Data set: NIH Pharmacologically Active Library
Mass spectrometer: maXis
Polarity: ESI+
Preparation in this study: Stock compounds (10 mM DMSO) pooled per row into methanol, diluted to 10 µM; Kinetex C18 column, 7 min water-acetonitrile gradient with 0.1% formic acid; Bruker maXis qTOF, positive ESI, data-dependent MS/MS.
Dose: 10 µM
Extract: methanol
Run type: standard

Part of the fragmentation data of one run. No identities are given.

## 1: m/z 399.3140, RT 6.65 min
Tall (over 40%): [147.121 / 147.827 / 175.016 / 177.158 / 191.143 / 204.855 / 212.845 / 217.109 / 222.904 / 224.138 / 262.867 / 263.164 / 283.304 / 302.115 / 313.191 / 316.961 / 351.233 / 354.291]

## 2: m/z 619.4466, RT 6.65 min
Tall (over 40%): [619.442]
Medium (10 to 40%): [145.105 / 185.162 / 206.903 / 239.842 / 332.950 / 335.898 / 339.259 / 343.167 / 368.822 / 371.230 / 372.819 / 420.213 / 464.234 / 573.337 / 615.907 / 616.411 / 617.608]

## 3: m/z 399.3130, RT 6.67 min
Tall (over 40%): [399.308]
Medium (10 to 40%): [154.997 / 158.087 / 175.008 / 210.035 / 218.201 / 223.022 / 235.030 / 248.098 / 270.986 / 278.116 / 283.267 / 292.101 / 296.300 / 308.073 / 331.202 / 353.212 / 358.133]

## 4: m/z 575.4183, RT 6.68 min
Tall (over 40%): [575.413]
Medium (10 to 40%): [117.089 / 133.081 / 141.025 / 145.024 / 159.110 / 173.139 / 273.041 / 274.948 / 288.923 / 296.122 / 404.781 / 432.285 / 435.249 / 504.412 / 511.004 / 573.475 / 573.737]

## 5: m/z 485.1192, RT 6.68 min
Tall (over 40%): [120.064 / 151.058 / 162.906 / 197.094 / 228.943 / 234.146 / 246.068 / 254.862 / 265.114 / 281.051 / 286.856 / 304.087 / 336.807 / 401.300 / 418.253 / 466.320 / 472.105 / 482.270]

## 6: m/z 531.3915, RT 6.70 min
Tall (over 40%): [531.384]
Medium (10 to 40%): [95.089 / 178.905 / 307.864 / 317.031 / 373.377 / 529.384]
Short (up to 10%): [184.880 / 197.183 / 239.075 / 250.033 / 262.177 / 265.030 / 279.162 / 309.178 / 400.352 / 467.094 / 467.670]

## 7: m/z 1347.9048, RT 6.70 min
Tall (over 40%): [685.435 / 686.442]
Medium (10 to 40%): [687.449]
Short (up to 10%): [463.076 / 596.191 / 638.184 / 657.330 / 664.453 / 682.010 / 703.451]

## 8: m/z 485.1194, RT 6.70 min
Tall (over 40%): [60.893 / 141.991 / 246.227 / 252.146 / 287.004 / 288.280 / 308.157 / 316.822 / 326.844 / 356.286 / 383.185 / 393.804 / 400.284 / 404.196 / 437.794 / 465.190 / 481.851 / 482.799]

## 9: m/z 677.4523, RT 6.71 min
Tall (over 40%): [495.266 / 551.324 / 607.388 / 677.447]
Medium (10 to 40%): [149.064 / 244.995 / 251.038 / 307.105 / 371.863 / 383.143 / 384.152 / 439.199 / 470.287 / 496.258 / 550.928 / 553.335 / 603.889 / 607.132]

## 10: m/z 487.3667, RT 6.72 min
Tall (over 40%): [487.360]
Medium (10 to 40%): [383.053]
Short (up to 10%): [136.931 / 178.879 / 178.929 / 184.169 / 236.099 / 241.181 / 243.083 / 268.023 / 277.005 / 283.696 / 292.197 / 308.231 / 318.799 / 345.194 / 422.751 / 462.554]

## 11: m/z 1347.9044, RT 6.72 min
Tall (over 40%): [685.434]
Medium (10 to 40%): [686.439 / 687.440]
Short (up to 10%): [552.329 / 663.447 / 703.438]

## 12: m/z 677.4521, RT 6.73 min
Tall (over 40%): [383.133 / 495.263 / 551.319]
Medium (10 to 40%): [119.096 / 327.053 / 342.238 / 365.150 / 383.020 / 439.196 / 480.716 / 494.152 / 496.280 / 607.385 / 607.427 / 608.386 / 663.445 / 675.332 / 677.446]

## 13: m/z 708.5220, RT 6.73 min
Tall (over 40%): [439.200 / 495.269]
Medium (10 to 40%): [177.126 / 265.971 / 271.121 / 291.062 / 333.902 / 346.149 / 383.131 / 403.732 / 441.378 / 496.264 / 551.326 / 552.329 / 607.388 / 608.397 / 661.440 / 663.477]

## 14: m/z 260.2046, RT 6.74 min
Tall (over 40%): [244.168 / 245.176 / 260.201]
Medium (10 to 40%): [230.151]
Short (up to 10%): [116.049 / 174.125 / 174.146 / 188.103 / 203.126 / 204.142 / 217.150 / 221.109 / 228.135 / 229.144 / 235.124 / 235.146 / 236.127 / 246.175]

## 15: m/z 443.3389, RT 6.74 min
Tall (over 40%): [443.336]
Medium (10 to 40%): [210.130 / 237.962 / 250.064 / 296.122 / 310.106 / 340.657 / 352.681 / 353.177 / 353.231 / 355.171 / 371.310 / 403.204]
Short (up to 10%): [144.892 / 172.995 / 238.823 / 246.090 / 269.801]

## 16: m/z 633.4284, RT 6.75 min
Tall (over 40%): [187.079 / 198.168 / 208.834 / 247.074 / 269.877 / 329.231 / 329.831 / 343.237 / 353.171 / 372.201 / 385.167 / 423.283 / 446.545 / 465.126 / 513.387 / 550.134 / 588.413 / 630.444]

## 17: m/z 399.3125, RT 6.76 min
Tall (over 40%): [125.010 / 134.026 / 134.974 / 137.056 / 166.959 / 172.119 / 184.113 / 198.048 / 239.105 / 244.105 / 263.057 / 265.049 / 299.219 / 323.170 / 329.194 / 332.169 / 352.685 / 371.237]

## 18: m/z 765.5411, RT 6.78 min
Tall (over 40%): [108.088 / 177.121 / 213.016 / 415.311 / 491.320 / 685.426 / 686.439 / 688.458 / 747.259 / 763.437]
Medium (10 to 40%): [275.787 / 370.348 / 513.265 / 561.989 / 573.851 / 595.108 / 653.422 / 733.520]

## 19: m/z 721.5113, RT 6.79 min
Tall (over 40%): [685.431 / 721.503]
Medium (10 to 40%): [607.401 / 657.621]
Short (up to 10%): [241.859 / 294.784 / 302.132 / 327.071 / 343.299 / 367.939 / 439.199 / 489.143 / 492.883 / 551.358 / 664.765 / 675.353 / 679.657 / 682.379]

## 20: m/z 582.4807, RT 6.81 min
Tall (over 40%): [311.293 / 368.348]
Medium (10 to 40%): [101.025 / 102.091 / 103.092 / 113.060 / 128.108 / 133.055 / 146.993 / 191.179 / 200.106 / 201.129 / 312.295 / 313.327 / 360.219 / 369.352 / 511.314 / 557.290]

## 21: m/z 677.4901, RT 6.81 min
Tall (over 40%): [495.260 / 608.402]
Medium (10 to 40%): [251.050 / 264.732 / 319.948 / 327.086 / 383.147 / 410.035 / 439.202 / 440.210 / 443.316 / 490.174 / 496.272 / 551.321 / 552.322 / 607.375 / 663.423 / 663.456]

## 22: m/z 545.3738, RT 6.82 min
Tall (over 40%): [147.119 / 163.111 / 217.155 / 223.117 / 257.209 / 297.823 / 327.327 / 331.220 / 340.312 / 343.226 / 364.861 / 376.224 / 389.240 / 421.802 / 463.149 / 526.863 / 542.449 / 543.066]

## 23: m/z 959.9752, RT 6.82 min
Tall (over 40%): [297.168 / 685.231 / 685.430 / 686.435]
Medium (10 to 40%): [107.964 / 127.016 / 179.065 / 281.044 / 300.172 / 302.039 / 362.239 / 418.163 / 516.123 / 525.297 / 558.644 / 627.788 / 755.924 / 812.060]

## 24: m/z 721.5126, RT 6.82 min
Tall (over 40%): [685.434]
Medium (10 to 40%): [107.091 / 439.211 / 451.204 / 686.425]
Short (up to 10%): [125.097 / 145.112 / 258.154 / 275.120 / 329.216 / 382.196 / 386.175 / 409.664 / 440.208 / 442.847 / 496.274 / 551.317 / 719.493]

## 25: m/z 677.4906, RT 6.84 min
Tall (over 40%): [383.141 / 439.201 / 495.259 / 496.267 / 551.319 / 552.326 / 607.387 / 608.403]
Medium (10 to 40%): [142.125 / 255.151 / 307.113 / 370.448 / 384.179 / 440.206 / 441.257 / 491.806 / 495.161 / 663.448]

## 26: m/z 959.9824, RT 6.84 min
Tall (over 40%): [685.436 / 686.441]
Medium (10 to 40%): [96.074 / 237.085 / 271.156 / 285.183 / 295.149 / 299.261 / 300.225 / 301.154 / 330.105 / 364.090 / 418.831 / 483.280 / 516.697 / 648.689 / 687.405 / 724.284]

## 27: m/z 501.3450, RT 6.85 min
Tall (over 40%): [501.343]
Medium (10 to 40%): [121.065 / 184.889 / 277.147 / 310.204 / 330.257 / 342.875 / 350.722 / 352.831 / 371.214 / 380.180 / 396.280 / 416.175 / 455.327 / 457.440 / 486.234 / 491.779 / 499.404]

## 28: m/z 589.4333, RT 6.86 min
Tall (over 40%): [589.429]
Short (up to 10%): [129.988 / 184.891 / 200.861 / 288.304 / 318.802 / 329.842 / 404.076 / 429.505 / 441.027 / 471.384 / 474.162 / 487.327 / 508.667 / 512.364 / 551.428 / 572.470 / 586.363]

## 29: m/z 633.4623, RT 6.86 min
Tall (over 40%): [139.909 / 187.926 / 216.177 / 226.946 / 281.902 / 288.098 / 302.143 / 323.783 / 335.884 / 386.837 / 471.306 / 472.664 / 500.998 / 507.295 / 515.255 / 545.564 / 580.018 / 610.697]

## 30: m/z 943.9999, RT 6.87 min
Tall (over 40%): [685.435 / 686.430]
Medium (10 to 40%): [245.092 / 278.152 / 284.227 / 285.150 / 286.182 / 306.288 / 441.282 / 495.259 / 519.398 / 543.164 / 635.386 / 684.430 / 685.162 / 687.442 / 688.438 / 944.013]

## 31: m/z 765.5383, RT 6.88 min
Tall (over 40%): [685.418 / 686.442 / 687.449]
Medium (10 to 40%): [100.119 / 108.082 / 115.080 / 207.109 / 366.867 / 397.812 / 460.194 / 469.364 / 470.960 / 495.252 / 633.552 / 687.395 / 725.399 / 725.442 / 737.840]

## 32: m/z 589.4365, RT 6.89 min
Tall (over 40%): [107.995 / 123.044 / 143.086 / 206.877 / 226.160 / 232.984 / 251.909 / 256.259 / 312.783 / 320.222 / 332.257 / 393.208 / 398.439 / 485.352 / 495.263 / 504.175 / 567.865 / 568.225]

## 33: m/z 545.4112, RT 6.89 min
Tall (over 40%): [64.973 / 246.024 / 279.063 / 291.235 / 295.150 / 318.842 / 333.146 / 341.944 / 409.125 / 416.261 / 417.244 / 433.370 / 449.823 / 455.348 / 505.346 / 505.481 / 542.079 / 543.405]

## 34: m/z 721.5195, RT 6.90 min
Tall (over 40%): [685.436]
Medium (10 to 40%): [495.248 / 551.334 / 607.399]
Short (up to 10%): [242.757 / 256.249 / 357.158 / 385.144 / 438.236 / 439.182 / 441.195 / 496.194 / 497.259 / 563.916 / 631.544 / 636.897 / 699.686 / 703.445]

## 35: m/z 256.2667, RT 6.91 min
Tall (over 40%): [88.074 / 102.090 / 109.102 / 127.016 / 130.126 / 145.107 / 156.083 / 171.052 / 171.112 / 176.155 / 183.112 / 184.119 / 203.047 / 212.134 / 238.177 / 254.172 / 256.264]
Medium (10 to 40%): [98.981]

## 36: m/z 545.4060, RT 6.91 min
Tall (over 40%): [135.132 / 150.962 / 160.040 / 164.102 / 244.901 / 258.215 / 277.890 / 285.836 / 303.098 / 320.774 / 321.923 / 343.125 / 374.319 / 432.690 / 432.877 / 443.182 / 528.874 / 536.924]

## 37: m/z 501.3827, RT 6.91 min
Tall (over 40%): [98.129 / 117.095 / 177.158 / 178.956 / 217.190 / 226.951 / 252.234 / 253.177 / 266.007 / 274.823 / 286.209 / 305.160 / 320.164 / 351.337 / 359.124 / 385.163 / 395.738 / 439.749]

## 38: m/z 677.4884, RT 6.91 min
Tall (over 40%): [439.193 / 495.265 / 551.331]
Medium (10 to 40%): [271.035 / 299.195 / 327.083 / 348.414 / 363.186 / 383.141 / 439.119 / 458.151 / 496.250 / 505.664 / 552.338 / 607.107 / 607.392 / 608.382 / 663.450]

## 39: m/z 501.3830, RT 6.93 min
Tall (over 40%): [91.054 / 95.086 / 105.067 / 123.004 / 125.095 / 145.098 / 184.818 / 199.127 / 216.086 / 236.261 / 241.153 / 278.162 / 305.167 / 332.336 / 455.705 / 466.405 / 470.200 / 498.453]

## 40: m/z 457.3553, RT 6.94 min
Tall (over 40%): [122.094 / 129.988 / 133.113 / 174.140 / 257.863 / 264.159 / 268.022 / 272.245 / 295.191 / 296.201 / 299.068 / 311.204 / 313.184 / 324.284 / 331.818 / 360.910 / 391.966 / 427.749]

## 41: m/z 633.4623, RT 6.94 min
Tall (over 40%): [633.454]
Medium (10 to 40%): [165.136 / 174.077 / 255.265 / 299.168 / 321.023 / 353.272 / 431.325 / 433.871 / 523.314 / 529.268 / 606.749]
Short (up to 10%): [264.793 / 301.142 / 319.172 / 346.793 / 424.270 / 497.364]

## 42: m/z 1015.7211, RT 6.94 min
Tall (over 40%): [685.435 / 686.434]
Medium (10 to 40%): [687.449]
Short (up to 10%): [233.866 / 257.205 / 302.250 / 335.285 / 350.222 / 355.287 / 464.267 / 473.187 / 515.399 / 571.445 / 607.406 / 609.423 / 622.215 / 824.448 / 965.795]

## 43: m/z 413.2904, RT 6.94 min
Tall (over 40%): [413.287]
Medium (10 to 40%): [91.052 / 95.086 / 125.128 / 147.111 / 170.150 / 171.099 / 270.043 / 275.813 / 282.123 / 287.035 / 313.216 / 348.663 / 377.251 / 390.222 / 395.346 / 399.186 / 411.285]

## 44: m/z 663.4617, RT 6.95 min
Tall (over 40%): [383.141 / 439.203 / 495.263]
Medium (10 to 40%): [327.078 / 384.139 / 440.204 / 496.265 / 551.327 / 552.329 / 607.389]
Short (up to 10%): [147.120 / 251.047 / 328.071 / 363.183 / 385.151 / 441.208 / 497.270 / 553.326]

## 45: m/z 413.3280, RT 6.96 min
Tall (over 40%): [413.323]
Medium (10 to 40%): [123.115 / 139.075 / 148.115 / 158.987 / 176.084 / 200.994 / 213.833 / 217.267 / 237.030 / 251.132 / 255.011 / 269.020 / 312.308 / 340.267 / 354.680 / 396.090 / 411.758]

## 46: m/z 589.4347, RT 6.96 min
Tall (over 40%): [589.428]
Short (up to 10%): [107.968 / 133.064 / 143.005 / 162.939 / 178.124 / 207.226 / 258.935 / 302.693 / 352.188 / 364.298 / 398.280 / 469.385 / 501.809 / 545.377 / 547.392 / 548.068 / 565.405]

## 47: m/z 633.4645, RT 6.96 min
Tall (over 40%): [161.797 / 427.214 / 633.461]
Medium (10 to 40%): [144.925 / 203.067 / 221.974 / 226.097 / 258.855 / 269.974 / 301.150 / 381.228 / 401.727 / 411.216 / 439.206 / 496.752 / 505.351 / 631.342 / 631.609]

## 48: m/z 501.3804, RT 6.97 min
Tall (over 40%): [123.117 / 196.095 / 251.164 / 501.373]
Medium (10 to 40%): [105.072 / 130.952 / 161.132 / 165.922 / 189.885 / 241.150 / 258.865 / 275.311 / 285.805 / 289.200 / 414.087 / 430.206 / 455.259 / 465.959]

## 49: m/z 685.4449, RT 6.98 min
Tall (over 40%): [117.091 / 213.109 / 302.208 / 329.180 / 383.138 / 384.152 / 401.727 / 440.197 / 450.426 / 496.267 / 497.270 / 510.860 / 544.560 / 559.703 / 610.390 / 665.454 / 672.046 / 683.422]

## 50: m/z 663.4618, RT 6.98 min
Tall (over 40%): [383.139 / 439.201 / 495.265 / 551.326]
Medium (10 to 40%): [327.077 / 384.149 / 496.267 / 497.266 / 552.325 / 607.390]
Short (up to 10%): [252.050 / 328.077 / 385.151 / 440.209 / 441.203 / 512.323 / 553.335 / 608.391]

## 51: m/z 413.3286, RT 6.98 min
Tall (over 40%): [83.978 / 109.087 / 118.922 / 147.117 / 150.081 / 153.088 / 170.150 / 184.118 / 189.022 / 222.111 / 226.127 / 238.076 / 258.842 / 277.286 / 282.989 / 301.199 / 313.170 / 365.953]

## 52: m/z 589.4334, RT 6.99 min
Tall (over 40%): [589.427]
Medium (10 to 40%): [143.029 / 184.888 / 202.022 / 203.178 / 216.124 / 252.826 / 255.847 / 277.190 / 307.110 / 329.819 / 369.908 / 433.320 / 531.005 / 545.373 / 550.437 / 555.830 / 587.360]

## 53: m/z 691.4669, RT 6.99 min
Tall (over 40%): [691.457]
Medium (10 to 40%): [191.096 / 687.444 / 688.443]
Short (up to 10%): [139.079 / 168.909 / 257.237 / 297.205 / 369.185 / 439.198 / 459.293 / 479.124 / 495.250 / 538.812 / 554.273 / 587.794 / 609.428 / 689.434]

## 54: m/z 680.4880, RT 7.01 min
Tall (over 40%): [383.139 / 439.204 / 440.207 / 495.262 / 551.328 / 607.382]
Medium (10 to 40%): [327.077 / 384.137 / 496.268 / 524.613 / 552.324 / 553.333 / 608.390 / 663.464 / 664.447 / 675.487 / 677.462]
Short (up to 10%): [662.443]

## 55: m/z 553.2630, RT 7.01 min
Tall (over 40%): [119.091 / 120.047 / 145.103 / 162.911 / 181.047 / 268.000 / 299.932 / 314.210 / 318.127 / 419.169 / 419.200 / 420.196 / 467.257 / 510.878 / 514.384 / 550.615 / 551.264 / 551.360]

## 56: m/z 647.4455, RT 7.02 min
Tall (over 40%): [114.102 / 187.084 / 261.134 / 296.163 / 356.823 / 381.733 / 387.115 / 394.326 / 394.820 / 438.652 / 440.973 / 461.275 / 497.249 / 534.050 / 548.077 / 601.417 / 605.490 / 645.485]

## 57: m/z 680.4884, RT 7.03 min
Tall (over 40%): [383.139 / 439.203 / 495.261 / 551.329 / 607.384]
Medium (10 to 40%): [327.079 / 384.145 / 385.288 / 412.497 / 440.206 / 496.264 / 497.274 / 552.331 / 553.350 / 608.378 / 663.458 / 664.445 / 678.461]

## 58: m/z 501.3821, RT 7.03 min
Tall (over 40%): [501.375]
Medium (10 to 40%): [89.007 / 97.099 / 273.920]
Short (up to 10%): [167.047 / 183.875 / 184.045 / 245.060 / 286.913 / 344.196 / 361.236 / 370.931 / 398.478 / 433.320 / 483.258 / 483.372 / 498.804 / 499.320]

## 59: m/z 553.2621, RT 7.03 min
Tall (over 40%): [553.261]
Medium (10 to 40%): [99.062 / 176.134 / 191.146 / 211.101 / 225.039 / 227.203 / 228.188 / 289.116 / 311.106 / 410.172 / 416.183 / 419.180 / 449.278 / 512.417 / 525.881 / 550.643 / 551.632]

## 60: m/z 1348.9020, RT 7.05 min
Tall (over 40%): [685.433 / 686.439]
Medium (10 to 40%): [687.441]
